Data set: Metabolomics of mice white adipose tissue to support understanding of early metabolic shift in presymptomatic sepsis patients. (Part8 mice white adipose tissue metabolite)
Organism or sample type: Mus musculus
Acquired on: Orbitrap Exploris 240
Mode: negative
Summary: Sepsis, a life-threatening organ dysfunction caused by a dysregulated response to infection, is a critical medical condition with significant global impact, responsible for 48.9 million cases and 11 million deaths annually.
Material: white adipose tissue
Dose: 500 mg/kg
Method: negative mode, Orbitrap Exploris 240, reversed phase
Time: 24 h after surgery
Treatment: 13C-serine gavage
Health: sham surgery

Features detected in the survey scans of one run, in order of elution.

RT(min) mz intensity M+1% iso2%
5.59 367.960 1.2e5 - -
5.59 354.999 1.2e5 - -
5.59 455.932 1.2e5 - -
5.59 244.130 1.1e5 - -
5.59 377.989 1.1e5 - -
5.59 304.134 1.0e5 - -
5.59 361.105 1.0e5 - -
5.59 143.935 9.6e4 - -
5.59 489.203 9.3e4 - -
5.59 306.999 7.8e4 - -
5.59 630.866 7.2e4 - -
5.59 326.992 6.2e4 - -
5.59 300.963 5.9e4 - -
5.59 532.032 5.3e4 - -
5.59 503.078 5.2e4 - -
5.59 321.972 5.2e4 - -
5.60 387.237 3.8e5 - -
5.60 382.006 2.7e5 12 42
5.60 298.966 2.1e5 - -
5.60 359.230 1.7e5 - -
5.60 376.981 1.1e5 - -
5.60 371.977 9.7e4 - -
5.60 359.194 9.6e4 - -
5.60 302.136 8.7e4 - -
5.60 408.178 8.6e4 - -
5.60 337.008 7.6e4 - -
5.60 288.937 6.0e4 - -
5.62 258.146 3.5e5 10 -
5.62 286.177 2.1e5 - -
5.62 348.859 1.6e5 - -
5.62 339.838 7.5e4 - -
5.62 411.009 6.8e4 - -
5.62 308.864 6.3e4 - -
5.63 102.949 3.5e5 - -
5.63 188.986 2.0e5 - -
5.63 478.243 1.7e5 - -
5.63 686.142 1.0e5 27 -
5.64 201.124 2.9e5 - -
5.64 765.917 1.2e5 72 -
5.64 163.929 7.3e4 - -
5.64 332.183 6.3e4 - -
5.65 470.226 1.7e5 - -
5.65 187.861 1.5e5 - -
5.65 288.157 1.5e5 - -
5.65 330.167 7.3e4 - -
5.66 357.214 1.2e5 - -
5.66 415.231 1.1e5 19 -
5.66 245.114 9.7e4 - -
5.66 316.188 9.2e4 - -
5.66 797.951 5.3e4 75 -
5.68 396.127 2.0e5 - -
5.68 302.172 1.9e5 - -
5.68 317.126 1.5e5 - -
5.68 424.058 1.4e5 - -
5.68 414.029 1.1e5 - -
5.68 344.182 9.8e4 - -
5.68 393.128 8.2e4 - -
5.68 404.000 6.7e4 - -
5.68 416.165 5.5e4 - -
5.68 379.060 5.1e4 - -
5.69 316.036 2.4e5 - -
5.69 306.008 2.1e5 - -
5.69 341.984 1.3e5 - -
5.69 376.155 1.2e5 - -
5.69 272.162 1.1e5 - -
5.69 528.269 9.5e4 26 -
5.69 343.981 8.4e4 - -
5.69 331.112 8.4e4 - -
5.69 307.016 6.9e4 - -
5.69 308.005 6.0e4 - -
5.70 126.881 3.0e5 - -
5.70 164.836 1.6e5 - -
5.70 170.833 1.0e5 - -
5.70 360.178 8.7e4 - -
5.70 350.135 6.3e4 - -
5.70 210.950 5.4e4 - -
5.71 128.878 2.1e5 - -
5.71 183.848 1.7e5 - -
5.71 400.257 1.1e5 - -
5.71 189.858 1.0e5 - -
5.71 153.900 8.7e4 - -
5.71 602.316 7.1e4 - -
5.72 170.871 2.6e5 - -
5.72 229.874 2.4e5 - -
5.72 231.135 2.3e5 - -
5.72 332.183 1.6e5 - -
5.72 185.845 1.1e5 - -
5.72 168.836 7.1e4 - -
5.72 163.941 6.3e4 - -
5.72 172.830 5.3e4 - -
5.73 346.162 2.1e5 - -
5.73 221.842 1.0e5 - -
5.73 380.146 9.6e4 - -
5.73 197.890 9.4e4 - -
5.73 530.130 8.3e4 - -
5.73 199.899 5.6e4 - -
5.74 137.899 2.5e5 - -
5.74 239.903 2.0e5 - -
5.74 389.053 1.3e5 - -
5.74 256.955 1.3e5 - -
5.74 238.858 1.0e5 - -
5.74 248.887 1.0e5 - -
5.74 379.024 1.0e5 - -
5.74 328.188 9.7e4 - -
5.74 149.887 7.6e4 - -
5.74 347.139 7.4e4 - -
5.74 368.995 6.8e4 - -
5.74 344.055 6.7e4 - -
5.74 240.855 6.3e4 - -
5.74 201.889 5.4e4 - -
5.75 217.866 3.2e5 - -
5.75 127.870 2.9e5 - -
5.75 207.931 2.3e5 - -
5.75 371.266 2.1e5 - -
5.75 211.918 1.9e5 - -
5.75 219.845 1.6e5 - -
5.75 207.837 1.6e5 - -
5.75 205.840 1.4e5 - -
5.75 197.902 1.3e5 - -
5.75 193.877 1.1e5 - -
5.75 167.928 1.0e5 - -
5.75 352.064 1.0e5 - -
5.75 257.914 9.1e4 - -
5.75 123.902 8.9e4 - -
5.75 231.871 7.8e4 - -
5.75 223.902 6.6e4 - -
5.75 163.847 5.6e4 - -
5.75 248.904 5.5e4 - -
5.75 161.850 5.4e4 - -
5.75 275.880 5.2e4 - -
5.75 209.834 5.1e4 - -
5.77 511.793 7.6e4 - -
5.77 213.915 7.2e4 - -
5.77 465.787 6.4e4 - -
5.77 494.790 6.2e4 - -
5.77 133.907 5.9e4 - -
5.77 243.890 5.8e4 - -
5.77 197.808 5.5e4 - -
5.77 129.867 5.2e4 - -
5.78 279.135 4.0e5 17 -
5.79 421.209 2.1e5 - -
5.79 358.198 1.7e5 23 -
5.79 157.872 1.3e5 - -
5.79 403.068 9.0e4 - -
5.79 366.983 8.3e4 - -
5.79 290.115 7.9e4 - -
5.79 380.942 7.5e4 - -
5.79 393.040 6.9e4 - -
5.79 358.071 6.5e4 - -
5.79 288.157 5.6e4 - -
5.80 308.989 4.0e5 - -
5.80 259.130 4.0e5 13 -
5.80 272.023 3.7e5 10 -
5.80 526.103 3.4e5 - -
5.80 317.020 3.2e5 - -
5.80 527.110 3.1e5 - -
5.80 281.099 3.0e5 - -
5.80 344.965 2.7e5 - -
5.80 507.131 2.7e5 - -
5.80 318.029 2.6e5 17 -
5.80 709.237 2.3e5 67 -
5.80 543.108 2.0e5 - -
5.80 288.067 1.9e5 9 -
5.80 254.080 1.9e5 - -
5.80 286.091 1.4e5 - -
5.80 380.183 1.4e5 24 -
5.80 417.953 1.2e5 - -
5.80 529.107 1.2e5 - -
5.80 350.172 1.2e5 - -
5.80 528.099 1.2e5 - -
5.80 244.100 1.2e5 - -
5.80 461.172 1.2e5 - -
5.80 445.199 1.0e5 - -
5.80 329.998 9.4e4 - -
5.80 146.082 9.3e4 - -
5.80 370.994 8.4e4 - -
5.80 538.165 8.3e4 - -
5.80 335.018 8.2e4 - -
5.80 386.016 8.1e4 - -
5.80 378.945 7.6e4 - -
5.80 304.996 7.2e4 - -
5.80 407.924 7.2e4 - -
5.80 347.970 7.1e4 - -
5.80 301.026 7.1e4 - -
5.80 367.003 6.9e4 - -
5.80 353.967 6.7e4 - -
5.80 331.006 6.3e4 - -
5.80 351.970 6.0e4 - -
5.80 313.026 5.9e4 - -
5.80 497.261 5.7e4 - -
5.80 318.113 5.6e4 - -
5.80 371.999 5.6e4 - -
5.80 219.101 5.5e4 - -
5.80 256.077 5.5e4 - -
5.80 269.020 5.2e4 - -
5.81 380.031 1.6e5 - -
5.81 377.183 1.2e5 - -
5.81 370.002 1.1e5 - -
5.81 359.973 7.6e4 - -
5.81 331.141 6.8e4 - -
5.82 392.035 9.9e4 - -
5.82 348.159 8.5e4 - -
5.82 385.008 7.2e4 - -
5.82 272.162 6.9e4 - -
5.82 434.205 5.8e4 - -
5.83 286.177 1.8e5 15 -
5.83 172.868 1.7e5 - -
5.84 332.031 1.9e5 - -
5.84 245.114 1.7e5 - -
5.84 322.003 1.4e5 - -
5.84 182.897 1.0e5 - -
5.84 311.974 7.0e4 - -
5.84 287.034 5.3e4 - -
5.85 366.016 2.2e5 - -
5.85 355.987 1.5e5 - -
5.85 344.183 1.0e5 - -
5.85 227.104 8.1e4 - -
5.85 298.141 8.0e4 - -
5.85 357.984 6.4e4 - -
5.85 130.087 5.7e4 - -
5.87 492.145 3.6e5 - -
5.87 502.174 2.8e5 - -
5.87 327.986 2.8e5 - -
5.87 301.050 2.5e5 - -
5.87 291.021 2.2e5 - -
5.87 300.041 1.9e5 - -
5.87 326.998 1.7e5 - -
5.87 318.150 1.4e5 - -
5.87 343.199 1.4e5 - -
5.87 290.013 1.2e5 - -
5.87 328.994 1.0e5 - -
5.87 344.051 9.0e4 - -
5.87 446.980 8.4e4 - -
5.87 303.050 8.3e4 - -
5.87 269.112 8.2e4 - -
5.87 317.093 7.3e4 - -
5.87 293.018 7.1e4 - -
5.87 369.037 6.4e4 - -
5.87 334.023 6.4e4 - -
5.87 414.034 5.5e4 - -
5.87 359.024 5.1e4 - -
5.88 399.273 1.1e5 - -
5.88 332.014 7.1e4 - -
5.88 321.985 6.3e4 - -
5.88 305.081 6.3e4 - -
5.89 320.023 3.6e5 - -
5.89 345.128 2.4e5 - -
5.89 356.000 1.7e5 - -
5.89 304.130 1.4e5 - -
5.89 322.020 1.4e5 - -
5.89 331.060 1.0e5 - -
5.89 357.997 9.8e4 - -
5.89 657.809 6.7e4 111 -
5.89 500.284 6.0e4 - -
5.89 911.947 5.6e4 117 -
5.90 277.086 1.2e5 - -
5.90 440.150 7.6e4 - -
5.90 429.211 5.8e4 - -
5.90 445.195 5.7e4 - -
5.91 279.084 2.9e5 - -
5.91 318.110 1.5e5 - -
5.91 391.198 9.4e4 - -
5.91 424.007 8.8e4 - -
5.91 207.919 7.2e4 - -
5.91 453.247 6.0e4 - -
5.92 227.894 2.4e5 - -
5.92 127.870 1.9e5 - -
5.92 387.189 1.6e5 - -
5.92 430.181 5.6e4 - -
5.92 352.164 5.5e4 - -
5.93 456.030 7.8e4 - -
5.93 478.024 5.3e4 - -
5.93 446.001 5.1e4 - -
5.94 311.107 3.5e5 15 -
5.94 343.130 2.4e5 - -
5.94 534.232 7.7e4 - -
5.94 488.053 7.6e4 - -
5.94 457.123 7.0e4 - -
5.94 425.100 6.8e4 - -
5.96 391.210 2.9e5 - -
5.96 374.078 2.8e5 15 -
5.96 364.049 2.3e5 - -
5.96 286.177 1.0e5 - -
5.96 354.021 9.3e4 - -
5.96 366.046 8.5e4 - -
5.96 386.204 8.4e4 - -
5.96 329.081 7.6e4 - -
5.96 319.052 6.5e4 - -
5.96 356.017 6.4e4 - -
5.97 412.220 2.1e5 21 -
5.97 732.358 1.1e5 - -
5.97 92.920 8.4e4 - -
5.97 538.165 8.0e4 - -
5.97 359.183 6.0e4 - -
5.97 421.209 6.0e4 - -
5.97 405.144 5.9e4 - -
5.97 322.154 5.8e4 - -
5.98 348.018 9.7e4 - -
5.98 865.383 8.7e4 39 45
5.98 422.194 8.4e4 - -
5.98 707.841 7.5e4 103 -
5.98 332.146 6.3e4 - -
5.98 345.178 5.7e4 - -
5.99 330.204 2.9e5 17 -
5.99 373.123 2.1e5 - -
5.99 241.119 1.8e5 - -
5.99 358.047 1.6e5 - -
5.99 408.178 1.4e5 - -
5.99 313.049 1.3e5 - -
5.99 358.198 1.0e5 23 -
5.99 281.112 9.9e4 - -
5.99 349.026 7.7e4 - -
5.99 773.440 7.4e4 93 -
5.99 383.995 7.0e4 - -
6.00 868.413 3.3e5 107 -
6.00 499.289 7.8e4 - -
6.00 175.025 7.6e4 - -
6.00 451.139 6.4e4 - -
6.00 444.196 6.4e4 - -
6.00 460.242 6.3e4 - -
6.01 267.081 3.9e5 - -
6.01 391.946 9.2e4 - -
6.01 355.969 8.9e4 - -
6.01 365.998 8.6e4 - -
6.01 571.274 7.6e4 - -
6.01 393.943 7.0e4 - -
6.01 565.132 6.8e4 - -
6.01 487.116 6.3e4 - -
6.01 746.357 6.0e4 90 -
6.01 703.342 6.0e4 - -
6.02 359.107 1.8e5 - -
6.02 130.087 1.2e5 - -
6.02 304.134 1.1e5 - -
6.02 344.031 7.9e4 - -
6.02 336.157 7.4e4 - -
6.02 761.370 6.9e4 - -
6.02 267.096 6.7e4 - -
6.02 471.208 5.3e4 - -
6.02 345.039 5.2e4 - -
6.03 414.186 2.9e5 19 -
6.03 332.125 1.6e5 - -
6.03 636.110 1.1e5 - -
6.03 336.170 9.8e4 - -
6.03 393.178 8.8e4 - -
6.03 315.168 8.2e4 - -
6.03 363.189 7.8e4 - -
6.03 604.173 7.6e4 - -
6.03 713.863 6.5e4 76 -
6.03 391.116 5.3e4 - -
6.04 227.140 2.3e5 11 -
6.04 350.172 2.2e5 - -
6.04 343.198 1.3e5 - -
6.04 813.484 1.1e5 51 -
6.04 457.192 7.7e4 - -
6.04 371.230 5.3e4 - -
6.06 332.014 1.6e5 - -
6.06 347.089 1.4e5 - -
6.06 321.985 1.4e5 - -
6.06 318.167 1.2e5 - -
6.06 199.109 1.1e5 - -
6.06 373.173 1.0e5 - -
6.06 357.962 5.8e4 - -
6.06 869.919 5.6e4 - -
6.07 348.160 3.5e5 - -
6.07 422.193 1.9e5 - -
6.07 365.097 1.8e5 - -
6.07 350.021 1.6e5 - -
6.07 440.252 1.5e5 17 -
6.07 339.992 1.3e5 - -
6.07 407.144 1.2e5 - -
6.07 462.153 1.2e5 - -
6.07 473.187 1.2e5 - -
6.07 395.170 1.1e5 - -
6.07 357.214 9.7e4 - -
6.07 351.028 9.1e4 - -
6.07 438.073 7.7e4 - -
6.07 903.495 7.6e4 - -
6.07 375.969 6.2e4 - -
6.08 730.792 1.7e5 53 -
6.08 467.263 1.5e5 - -
6.08 714.823 8.9e4 98 -
6.08 458.262 8.5e4 - -
6.09 392.108 1.9e5 - -
6.09 423.037 1.5e5 - -
6.09 334.144 1.2e5 - -
6.09 768.863 1.1e5 87 -
6.09 494.176 9.4e4 - -
6.09 380.183 9.3e4 - -
6.09 413.009 9.2e4 - -
6.09 378.039 7.5e4 - -
6.09 344.183 6.6e4 - -
6.09 359.193 6.5e4 - -
6.09 112.988 5.3e4 - -
6.09 443.226 5.2e4 - -
6.10 639.803 3.6e5 64 -
6.10 318.149 3.1e5 - -
6.10 171.012 2.4e5 - -
6.10 302.172 2.1e5 - -
6.10 316.188 1.7e5 - -
6.10 487.253 1.3e5 - -
